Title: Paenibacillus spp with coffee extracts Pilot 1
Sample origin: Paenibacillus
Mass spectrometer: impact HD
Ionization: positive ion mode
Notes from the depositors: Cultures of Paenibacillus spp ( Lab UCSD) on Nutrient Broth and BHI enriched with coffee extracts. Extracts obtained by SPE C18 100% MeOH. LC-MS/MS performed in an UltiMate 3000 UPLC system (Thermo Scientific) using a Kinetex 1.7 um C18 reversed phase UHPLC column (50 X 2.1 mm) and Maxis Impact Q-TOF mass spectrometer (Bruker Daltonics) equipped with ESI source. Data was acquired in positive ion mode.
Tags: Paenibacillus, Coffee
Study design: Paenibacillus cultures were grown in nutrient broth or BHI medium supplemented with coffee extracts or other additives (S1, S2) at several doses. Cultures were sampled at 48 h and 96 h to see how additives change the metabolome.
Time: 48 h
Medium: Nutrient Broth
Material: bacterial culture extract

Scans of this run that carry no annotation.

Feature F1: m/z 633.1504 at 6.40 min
90.950|0.013
91.025|0.016
184.870|0.022
223.047|0.036
225.028|0.022
240.951|0.018
266.982|0.018
285.995|0.031
286.991|0.028
287.995|0.014
299.051|0.044
300.049|0.015
301.047|0.039
303.014|0.018
304.250|0.023
355.067|0.027
356.063|0.051
357.057|0.071
361.017|0.023
431.087|0.017
599.046|0.014
630.481|0.018
631.375|0.014
631.472|0.138
633.150|1.000

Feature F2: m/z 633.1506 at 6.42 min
73.014|0.009
91.027|0.010
167.032|0.013
223.046|0.041
224.048|0.019
225.025|0.036
227.025|0.020
285.000|0.023
285.997|0.021
286.993|0.020
299.046|0.044
300.054|0.019
301.049|0.030
304.011|0.010
304.248|0.010
355.063|0.047
356.059|0.029
357.059|0.079
358.062|0.014
360.015|0.009
361.018|0.017
373.089|0.012
630.252|0.010
630.430|0.017
630.470|0.010
631.346|0.011
631.480|0.073
633.149|1.000

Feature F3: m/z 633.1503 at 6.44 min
73.014|0.009
167.036|0.014
223.048|0.038
224.049|0.014
225.031|0.028
226.028|0.010
227.023|0.019
285.000|0.025
285.998|0.010
286.997|0.031
299.054|0.024
300.050|0.024
301.048|0.026
302.050|0.010
303.005|0.012
343.010|0.011
355.062|0.038
356.063|0.021
357.059|0.068
358.059|0.013
359.021|0.012
359.057|0.010
360.019|0.010
361.017|0.019
373.089|0.009
631.420|0.011
631.481|0.025
633.149|1.000

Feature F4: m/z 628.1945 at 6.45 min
91.027|0.104
167.035|0.116
170.993|0.123
223.047|0.533
224.047|0.154
225.027|0.357
226.028|0.085
266.986|0.098
281.038|0.086
284.997|0.492
285.998|0.183
286.995|0.088
299.051|0.565
300.052|0.208
301.048|0.135
303.010|0.160
341.009|0.076
355.061|1.000
356.063|0.433
357.060|0.225
358.060|0.094
359.020|0.281
360.022|0.118
361.019|0.079
371.095|0.130
372.098|0.073
373.080|0.068
429.083|0.113

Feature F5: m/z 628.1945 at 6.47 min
73.013|0.111
91.027|0.088
167.033|0.172
170.992|0.120
223.047|0.675
224.048|0.196
225.027|0.532
226.030|0.089
266.985|0.115
281.038|0.127
284.997|0.628
286.000|0.172
286.996|0.120
299.050|0.754
300.051|0.215
301.047|0.118
303.009|0.157
341.009|0.107
355.061|1.000
356.062|0.500
357.059|0.292
358.058|0.073
359.020|0.443
360.019|0.157
361.019|0.089
371.092|0.157
372.096|0.109
429.082|0.086

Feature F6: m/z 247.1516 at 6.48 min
83.029|0.073
107.033|0.140
124.061|1.000
148.064|0.181
149.067|0.049
153.046|0.035
154.050|0.038
165.091|0.152

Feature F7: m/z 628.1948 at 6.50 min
73.014|0.098
91.027|0.098
167.035|0.105
170.994|0.129
223.047|0.581
224.047|0.122
225.027|0.383
226.027|0.083
266.986|0.099
281.036|0.093
284.998|0.473
285.999|0.155
286.994|0.083
299.050|0.581
300.051|0.233
301.048|0.106
303.010|0.116
355.061|1.000
356.062|0.434
357.058|0.201
359.021|0.252
360.019|0.098
361.019|0.083
371.092|0.131
372.095|0.071
373.078|0.086
429.083|0.065
430.082|0.070

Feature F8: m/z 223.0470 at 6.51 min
151.003|0.151
169.014|0.212
190.983|0.324
198.971|0.094
207.016|0.272
208.994|1.000
214.965|0.199
216.987|0.084

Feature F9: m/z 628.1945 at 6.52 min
73.014|0.141
91.026|0.090
149.021|0.076
167.033|0.161
170.994|0.228
223.047|0.639
224.048|0.080
225.026|0.398
226.024|0.097
266.987|0.092
281.038|0.100
284.995|0.628
285.996|0.172
286.996|0.069
299.050|0.641
300.050|0.193
301.052|0.120
303.008|0.098
341.008|0.072
355.061|1.000
356.061|0.352
357.057|0.215
359.018|0.318
360.019|0.149
361.019|0.085
371.093|0.160
372.093|0.071
373.080|0.090

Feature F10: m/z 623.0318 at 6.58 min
125.966|0.052
245.922|0.041
269.924|0.051
287.938|0.067
289.932|0.071
290.917|0.050
291.927|0.050
311.936|0.046
331.943|0.154
333.941|0.042
351.951|0.110
353.948|0.045
373.957|0.061
393.963|0.254
395.959|0.050
413.971|0.161
415.965|0.158
455.982|0.203
457.979|0.062
475.989|0.235
477.985|0.391
478.985|0.044
540.004|1.000
541.006|0.076
558.016|0.358
620.408|0.053
620.912|0.042
623.031|0.667

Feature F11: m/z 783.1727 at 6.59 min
225.040|0.037
355.060|0.027
358.063|0.038
768.026|0.026
780.042|0.028
780.523|0.026
781.195|0.308
781.396|0.044
781.447|0.044
781.543|0.048
783.173|1.000

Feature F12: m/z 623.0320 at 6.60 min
125.966|0.049
204.955|0.043
269.923|0.057
287.936|0.049
289.929|0.077
290.917|0.053
291.926|0.046
311.933|0.041
329.947|0.041
331.945|0.162
349.954|0.045
351.952|0.111
353.949|0.066
371.959|0.048
373.956|0.041
393.964|0.269
395.957|0.044
413.971|0.168
415.968|0.141
455.983|0.229
457.980|0.085
475.990|0.240
477.985|0.461
540.003|1.000
541.007|0.094
558.016|0.341
620.411|0.051
623.032|0.775

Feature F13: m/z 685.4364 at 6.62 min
170.993|0.029
353.277|0.320
354.277|0.065
355.061|0.028
355.273|0.019
391.296|0.035
413.275|0.017
520.263|0.016
643.580|0.016
682.548|0.020
683.440|0.030
683.497|0.019
685.438|1.000

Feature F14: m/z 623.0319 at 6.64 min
269.924|0.036
287.936|0.056
289.932|0.080
290.914|0.054
291.929|0.037
309.941|0.045
311.938|0.038
329.949|0.052
331.944|0.145
349.958|0.037
351.951|0.091
353.948|0.041
373.957|0.055
393.963|0.201
395.958|0.036
413.972|0.162
415.967|0.111
455.982|0.192
457.979|0.079
475.989|0.250
477.985|0.404
478.988|0.048
540.005|1.000
541.009|0.093
558.015|0.356
620.411|0.055
620.910|0.058
623.031|0.663

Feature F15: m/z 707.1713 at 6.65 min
73.014|0.024
123.015|0.021
223.054|0.019
225.040|0.025
299.050|0.035
300.055|0.024
301.056|0.030
321.233|0.021
343.010|0.029
355.063|0.025
356.064|0.043
357.060|0.036
360.019|0.024
361.013|0.026
373.083|0.020
374.086|0.019
413.258|0.019
455.295|0.051
487.404|0.023
516.330|0.019
537.489|0.046
703.481|0.022
703.525|0.025
704.547|0.059
705.384|0.024
705.441|0.046
705.505|0.055
707.170|1.000

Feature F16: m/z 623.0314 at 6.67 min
204.957|0.040
269.922|0.042
287.935|0.043
289.933|0.080
290.914|0.048
309.941|0.038
311.935|0.043
329.950|0.062
331.944|0.130
333.939|0.040
349.955|0.052
351.951|0.085
353.947|0.062
373.959|0.047
393.964|0.245
395.958|0.046
413.971|0.157
415.967|0.139
455.985|0.208
457.977|0.071
475.989|0.241
477.985|0.364
478.987|0.039
540.005|1.000
541.007|0.093
558.015|0.309
559.019|0.039
623.031|0.748

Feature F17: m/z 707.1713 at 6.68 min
91.028|0.020
184.869|0.013
195.084|0.013
213.096|0.012
223.048|0.028
224.044|0.020
225.045|0.016
239.070|0.013
286.000|0.031
297.070|0.015
300.056|0.016
301.046|0.018
321.232|0.014
355.060|0.043
356.063|0.043
357.058|0.059
358.055|0.013
359.017|0.018
360.025|0.024
361.019|0.027
362.015|0.015
371.090|0.012
455.289|0.012
537.480|0.019
703.540|0.045
704.534|0.032
705.488|0.048
707.171|1.000

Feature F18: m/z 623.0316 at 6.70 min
245.922|0.036
247.918|0.060
248.965|0.043
269.925|0.046
287.936|0.042
289.930|0.077
290.914|0.040
291.927|0.039
309.941|0.042
331.944|0.094
333.940|0.054
351.950|0.098
353.945|0.034
373.957|0.042
391.965|0.047
393.963|0.210
411.975|0.037
413.970|0.162
415.967|0.153
455.982|0.218
457.978|0.059
475.990|0.224
477.986|0.325
540.004|1.000
541.006|0.084
558.016|0.331
602.019|0.035
623.030|0.802

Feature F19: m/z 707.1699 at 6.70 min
214.952|0.021
223.048|0.037
224.046|0.010
225.024|0.019
225.048|0.025
226.028|0.013
284.993|0.015
285.994|0.022
286.999|0.013
299.051|0.041
300.056|0.016
301.047|0.019
355.062|0.040
356.065|0.020
357.060|0.055
358.069|0.017
359.018|0.018
360.023|0.018
361.015|0.035
365.294|0.011
371.097|0.012
431.084|0.012
537.484|0.012
703.535|0.032
704.541|0.046
705.155|0.011
705.504|0.025
707.170|1.000

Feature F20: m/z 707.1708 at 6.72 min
172.961|0.009
223.048|0.022
225.028|0.015
225.046|0.016
268.978|0.008
284.998|0.018
286.000|0.011
299.049|0.028
300.051|0.023
301.049|0.018
302.053|0.011
355.060|0.034
356.065|0.031
357.059|0.050
358.061|0.014
359.020|0.018
360.023|0.013
361.020|0.029
373.081|0.008
429.085|0.012
430.086|0.010
431.081|0.012
703.553|0.020
704.527|0.023
705.398|0.008
705.441|0.008
705.510|0.013
707.169|1.000

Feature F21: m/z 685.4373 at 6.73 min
80.916|0.008
163.988|0.009
170.992|0.014
214.953|0.009
284.996|0.015
299.055|0.009
355.062|0.022
356.063|0.009
359.014|0.009
360.023|0.011
371.090|0.013
421.123|0.016
519.256|0.024
520.256|0.010
523.466|0.010
545.456|0.011
683.430|0.015
683.469|0.018
683.526|0.013
685.436|1.000

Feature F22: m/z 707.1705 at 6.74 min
167.034|0.011
223.048|0.020
225.040|0.015
227.024|0.007
284.992|0.016
286.995|0.018
299.051|0.032
300.051|0.009
301.049|0.021
302.047|0.008
355.060|0.030
356.064|0.021
357.058|0.053
358.060|0.013
359.021|0.016
360.023|0.014
361.019|0.022
362.015|0.007
371.092|0.009
372.098|0.008
373.085|0.010
429.080|0.007
431.080|0.011
447.114|0.008
703.533|0.014
704.530|0.012
705.518|0.012
707.170|1.000

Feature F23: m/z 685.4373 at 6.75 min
104.965|0.009
167.035|0.010
184.869|0.012
200.931|0.010
214.951|0.010
223.046|0.023
225.029|0.022
284.992|0.014
299.052|0.028
355.059|0.027
356.057|0.010
359.017|0.030
361.026|0.010
421.131|0.018
422.148|0.009
429.089|0.013
451.255|0.010
519.257|0.034
520.260|0.013
682.399|0.009
683.461|0.016
685.434|1.000

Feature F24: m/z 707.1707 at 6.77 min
73.014|0.008
149.020|0.008
167.034|0.008
223.046|0.019
224.050|0.010
225.030|0.014
266.984|0.007
281.036|0.007
284.997|0.014
285.999|0.008
286.994|0.018
299.051|0.040
300.050|0.022
301.047|0.024
302.046|0.011
355.060|0.034
356.061|0.035
357.061|0.047
358.060|0.012
359.022|0.018
360.020|0.017
361.018|0.027
362.018|0.009
373.091|0.009
429.084|0.013
431.082|0.011
705.472|0.007
707.171|1.000

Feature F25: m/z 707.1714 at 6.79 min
73.015|0.011
91.027|0.009
149.021|0.009
167.034|0.013
223.047|0.024
224.049|0.011
225.026|0.014
226.028|0.007
227.026|0.006
284.997|0.015
285.997|0.006
286.996|0.014
299.050|0.033
300.053|0.017
301.047|0.021
343.007|0.007
355.062|0.022
356.062|0.029
357.059|0.051
358.061|0.012
359.020|0.018
360.019|0.013
361.020|0.021
362.016|0.007
371.094|0.006
373.090|0.008
431.082|0.011
707.171|1.000

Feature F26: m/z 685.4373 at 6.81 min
91.026|0.010
120.942|0.011
167.034|0.013
184.868|0.012
223.049|0.030
225.026|0.018
245.134|0.011
268.987|0.011
284.993|0.035
297.072|0.010
299.049|0.026
303.011|0.015
341.003|0.016
355.060|0.076
356.062|0.024
357.055|0.012
359.020|0.071
360.022|0.020
361.014|0.022
371.095|0.012
421.135|0.020
429.082|0.015
430.081|0.016
431.083|0.016
519.261|0.018
520.261|0.011
683.473|0.010
685.437|1.000

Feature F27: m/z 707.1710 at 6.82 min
73.013|0.009
167.033|0.015
223.047|0.027
224.048|0.010
225.041|0.014
226.026|0.005
227.024|0.005
284.997|0.021
286.000|0.009
286.994|0.014
299.050|0.032
300.053|0.017
301.049|0.024
302.046|0.005
303.005|0.007
355.061|0.041
356.062|0.027
357.060|0.045
358.060|0.011
359.021|0.016
360.021|0.019
361.018|0.027
362.021|0.009
371.094|0.007
372.093|0.007
373.091|0.013
431.082|0.007
707.170|1.000

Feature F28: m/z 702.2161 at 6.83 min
73.014|0.089
149.022|0.066
167.034|0.136
223.047|0.458
224.048|0.094
225.027|0.227
266.985|0.076
281.036|0.089
284.997|0.396
285.998|0.088
297.070|0.097
299.050|0.645
300.050|0.163
301.048|0.105
303.010|0.076
341.007|0.091
355.061|1.000
356.062|0.347
357.060|0.216
359.020|0.604
360.020|0.165
361.019|0.100
371.093|0.186
372.094|0.083
373.076|0.087
429.083|0.190
430.086|0.096
431.082|0.063

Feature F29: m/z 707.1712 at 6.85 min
149.023|0.006
167.033|0.010
223.048|0.021
224.048|0.010
225.040|0.018
227.027|0.009
266.984|0.006
281.039|0.006
284.998|0.023
285.999|0.011
286.994|0.013
299.050|0.034
300.051|0.017
301.048|0.028
302.050|0.008
341.008|0.005
355.062|0.032
356.063|0.029
357.059|0.041
358.058|0.010
359.020|0.016
360.020|0.015
361.018|0.029
371.093|0.006
372.091|0.006
373.090|0.010
431.080|0.015
707.171|1.000

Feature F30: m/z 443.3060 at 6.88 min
243.118|0.125
245.134|1.000
246.137|0.154
263.150|0.023
443.307|0.053

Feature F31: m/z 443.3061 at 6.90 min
243.118|0.107
244.121|0.026
245.134|1.000
246.138|0.129
263.145|0.035
443.303|0.034

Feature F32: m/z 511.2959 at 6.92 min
111.039|0.024
123.015|0.041
176.042|0.026
184.866|0.036
185.867|0.034
186.974|0.034
228.967|0.038
243.119|0.114
245.134|1.000
246.137|0.161
256.249|0.043
263.150|0.026
283.251|0.032
287.146|0.026
337.192|0.024
443.303|0.168
444.307|0.093
509.261|0.023
509.320|0.040

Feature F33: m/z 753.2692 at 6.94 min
88.083|0.034
117.064|0.049
198.956|0.025
313.188|0.042
342.212|0.027
437.271|0.024
438.279|0.025
467.301|0.030
473.976|0.042
493.332|0.026
496.331|0.032
519.263|0.047
525.351|0.029
554.876|0.025
612.409|0.036
612.912|0.034
641.429|0.024
641.932|0.029
670.962|0.031
679.462|0.036
685.437|0.122
699.473|0.026
749.502|0.030
750.006|0.035
750.268|0.025
750.515|0.058
751.499|0.028
753.268|1.000

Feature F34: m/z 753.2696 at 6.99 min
88.083|0.033
198.957|0.059
254.966|0.029
380.237|0.047
415.937|0.046
435.284|0.069
447.282|0.030
454.959|0.035
467.296|0.033
496.826|0.044
513.007|0.026
519.258|0.031
525.345|0.049
554.372|0.028
554.869|0.029
583.386|0.034
612.409|0.040
641.432|0.045
670.456|0.035
685.436|0.078
686.441|0.039
699.477|0.028
749.585|0.026
750.015|0.028
750.516|0.046
751.469|0.031
751.537|0.035
753.269|1.000

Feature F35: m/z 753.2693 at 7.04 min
88.082|0.026
99.051|0.021
377.240|0.023
380.244|0.022
409.263|0.038
435.279|0.027
467.298|0.028
493.317|0.025
493.660|0.025
496.325|0.042
512.670|0.032
519.258|0.064
525.346|0.024
525.852|0.026
583.385|0.042
612.413|0.032
670.449|0.033
685.440|0.117
686.441|0.039
699.475|0.027
699.978|0.029
728.503|0.021
729.491|0.022
750.005|0.032
750.261|0.036
750.512|0.041
751.475|0.022
753.268|1.000

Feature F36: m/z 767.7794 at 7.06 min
102.098|0.048
380.233|0.063
438.783|0.042
467.304|0.076
473.975|0.069
496.327|0.060
519.257|0.043
525.344|0.058
583.393|0.074
685.433|0.111
686.451|0.062
699.982|0.053
735.504|0.045
753.019|0.344
753.267|0.546
753.522|0.517
753.769|0.429
754.020|0.238
754.271|0.117
764.020|0.056
764.276|0.223
764.528|0.219
764.778|0.155
765.022|0.067
765.166|0.061
765.423|0.057
765.525|0.128
767.778|1.000

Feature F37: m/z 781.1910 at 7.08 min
225.028|0.018
284.995|0.017
286.992|0.017
299.053|0.035
300.047|0.024
301.052|0.019
355.061|0.049
356.061|0.034
357.059|0.043
359.020|0.025
360.018|0.027
361.022|0.022
371.096|0.016
663.444|0.017
753.015|0.023
753.509|0.018
767.526|0.070
767.783|0.078
768.033|0.080
768.280|0.034
768.526|0.020
778.532|0.074
778.786|0.108
779.038|0.111
779.192|0.020
779.289|0.048
779.545|0.048
781.190|1.000

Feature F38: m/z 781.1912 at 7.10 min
223.047|0.025
225.028|0.015
284.998|0.026
285.996|0.018
299.052|0.027
301.048|0.016
355.063|0.054
356.061|0.038
357.060|0.022
358.058|0.018
359.024|0.021
360.023|0.021
361.018|0.024
373.086|0.015
430.084|0.015
753.016|0.015
753.518|0.015
764.283|0.016
767.522|0.037
767.783|0.065
768.027|0.055
768.283|0.025
778.535|0.065
778.786|0.082
779.038|0.094
779.286|0.055
779.535|0.045
781.191|1.000

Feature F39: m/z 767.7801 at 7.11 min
102.099|0.083
371.234|0.045
409.259|0.095
435.288|0.050
438.279|0.048
474.304|0.046
493.326|0.054
525.346|0.049
554.373|0.060
685.440|0.129
686.439|0.096
734.912|0.051
753.017|0.471
753.269|0.748
753.520|0.714
753.771|0.473
754.018|0.223
754.285|0.069
764.034|0.067
764.193|0.075
764.278|0.165
764.526|0.318
764.773|0.199
765.028|0.151
765.116|0.067
765.311|0.051
765.529|0.103
767.778|1.000

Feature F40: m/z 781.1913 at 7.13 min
116.117|0.011
167.036|0.010
223.048|0.016
225.026|0.014
284.997|0.015
286.996|0.012
299.049|0.026
300.050|0.022
301.049|0.013
355.060|0.032
356.062|0.031
357.059|0.037
359.019|0.020
360.026|0.012
361.020|0.019
371.090|0.011
373.088|0.014
764.522|0.014
767.530|0.036
767.781|0.053
768.030|0.039
768.278|0.026
778.532|0.037
778.785|0.071
779.032|0.046
779.289|0.040
779.537|0.019
781.191|1.000

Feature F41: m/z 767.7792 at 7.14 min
102.097|0.052
380.234|0.042
415.939|0.045
438.277|0.057
467.304|0.031
473.978|0.042
496.331|0.055
525.352|0.034
612.414|0.049
641.441|0.047
685.434|0.127
686.440|0.061
753.020|0.318
753.270|0.502
753.522|0.595
753.767|0.331
754.024|0.108
754.269|0.059
754.524|0.038
764.017|0.074
764.286|0.134
764.524|0.329
764.774|0.096
764.867|0.037
765.034|0.074
765.436|0.041
765.518|0.039
767.781|1.000

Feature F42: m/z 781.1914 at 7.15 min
116.116|0.018
223.047|0.019
225.028|0.012
226.026|0.011
284.999|0.027
299.050|0.037
300.051|0.018
301.050|0.023
355.060|0.043
356.061|0.033
357.061|0.046
358.060|0.019
359.021|0.021
360.020|0.017
361.020|0.022
371.094|0.012
373.088|0.013
764.518|0.010
767.528|0.024
767.778|0.039
768.028|0.030
768.283|0.013
778.532|0.034
778.788|0.046
779.031|0.054
779.292|0.038
779.537|0.027
781.191|1.000

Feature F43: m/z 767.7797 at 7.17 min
102.099|0.082
435.284|0.054
438.280|0.058
467.305|0.043
474.310|0.039
496.324|0.048
525.351|0.039
641.442|0.045
670.458|0.046
685.434|0.197
686.446|0.102
703.241|0.043
753.017|0.362
753.268|0.627
753.520|0.659
753.772|0.426
754.023|0.169
754.273|0.095
764.194|0.067
764.275|0.206
764.524|0.296
764.773|0.176
764.862|0.057
765.026|0.084
765.284|0.071
765.408|0.051
765.502|0.069
767.780|1.000

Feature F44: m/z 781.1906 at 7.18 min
167.034|0.014
223.049|0.022
225.033|0.013
284.997|0.018
286.996|0.014
299.050|0.031
300.052|0.023
301.048|0.021
355.060|0.044
356.061|0.027
357.059|0.040
358.061|0.012
359.019|0.032
360.021|0.018
361.016|0.019
371.091|0.015
372.094|0.013
373.094|0.013
431.085|0.012
767.523|0.023
767.779|0.025
768.027|0.022
778.534|0.022
778.788|0.034
779.036|0.039
779.285|0.028
779.535|0.020
781.190|1.000

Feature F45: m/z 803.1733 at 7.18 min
136.976|0.049
211.001|0.044
285.025|0.146
286.028|0.042
359.048|0.521
360.048|0.172
361.049|0.090
433.072|0.033
467.097|0.736
468.099|0.365
469.095|0.197
470.097|0.059
541.119|1.000
542.120|0.537
543.116|0.379
544.116|0.158
545.113|0.054
615.140|0.059
616.139|0.046
753.267|0.059
753.515|0.041
767.780|0.074
768.033|0.045
782.292|0.036
790.048|0.037
800.798|0.064
801.045|0.054
801.544|0.040

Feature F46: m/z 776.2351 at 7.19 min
73.014|0.066
167.033|0.120
223.047|0.343
224.046|0.086
225.026|0.249
281.037|0.081
284.998|0.351
297.073|0.103
299.049|0.624
300.050|0.157
301.051|0.110
341.008|0.107
355.062|1.000
356.062|0.416
357.059|0.290
359.020|0.397
360.019|0.168
361.016|0.077
371.093|0.305
372.092|0.091
373.082|0.095
429.082|0.202
430.082|0.128
445.114|0.070
753.026|0.066
753.272|0.115
753.517|0.161
753.763|0.083

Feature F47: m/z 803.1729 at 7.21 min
136.977|0.063
211.001|0.046
285.026|0.145
286.023|0.036
359.048|0.431
360.050|0.165
361.045|0.109
467.097|0.631
468.097|0.320
469.096|0.195
470.096|0.074
541.118|1.000
542.119|0.427
543.117|0.320
544.117|0.099
545.115|0.039
615.142|0.037
616.140|0.035
767.525|0.050
767.774|0.065
768.030|0.071
768.288|0.051
782.538|0.046
782.790|0.038
800.547|0.040
800.805|0.113
801.051|0.099
801.551|0.057

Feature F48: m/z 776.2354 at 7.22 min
116.116|0.077
167.034|0.145
223.048|0.267
224.046|0.086
225.028|0.240
281.038|0.171
284.999|0.393
299.051|0.571
300.051|0.203
301.046|0.091
341.008|0.114
355.061|1.000
356.062|0.357
357.057|0.189
359.022|0.460
360.020|0.113
361.018|0.107
371.092|0.239
372.091|0.126
373.081|0.101
415.030|0.076
429.082|0.171
430.082|0.111
445.116|0.076
753.020|0.145
753.270|0.183
753.516|0.272
753.770|0.191

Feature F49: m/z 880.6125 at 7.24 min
217.086|0.058
359.045|0.097
389.246|0.050
409.261|0.042
433.067|0.064
467.093|0.087
473.969|0.046
496.324|0.051
525.347|0.042
541.121|0.168
542.115|0.101
583.397|0.041
753.254|0.045
767.788|0.053
815.310|0.048
837.065|0.041
837.578|0.054
840.085|0.044
840.339|0.063
844.603|0.049
848.341|0.056
848.581|0.042
859.838|0.049
865.844|0.047
877.354|0.048
877.593|0.094
878.108|0.044
880.610|1.000

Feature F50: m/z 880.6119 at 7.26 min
359.050|0.115
360.044|0.039
409.260|0.048
433.065|0.089
467.097|0.088
467.304|0.081
496.325|0.049
541.120|0.181
542.121|0.109
543.118|0.090
554.365|0.057
612.417|0.042
699.982|0.044
754.024|0.056
768.025|0.043
826.304|0.041
837.076|0.043
837.580|0.047
840.589|0.041
840.825|0.062
848.319|0.041
859.845|0.050
869.105|0.080
877.119|0.049
877.590|0.087
877.832|0.067
878.354|0.069
880.616|1.000

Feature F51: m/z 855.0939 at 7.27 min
99.051|0.081
139.050|0.084
355.060|0.111
409.261|0.105
525.352|0.104
551.365|0.083
612.415|0.101
753.524|0.203
753.774|0.118
767.788|0.097
815.562|0.158
816.060|0.108
816.563|0.094
837.570|0.173
840.589|0.146
840.836|0.108
841.571|0.100
851.583|0.234
851.833|0.117
851.860|0.128
852.080|0.103
852.334|0.238
852.569|0.139
852.836|0.133
853.076|0.100
853.258|0.085
853.465|0.091
855.095|1.000
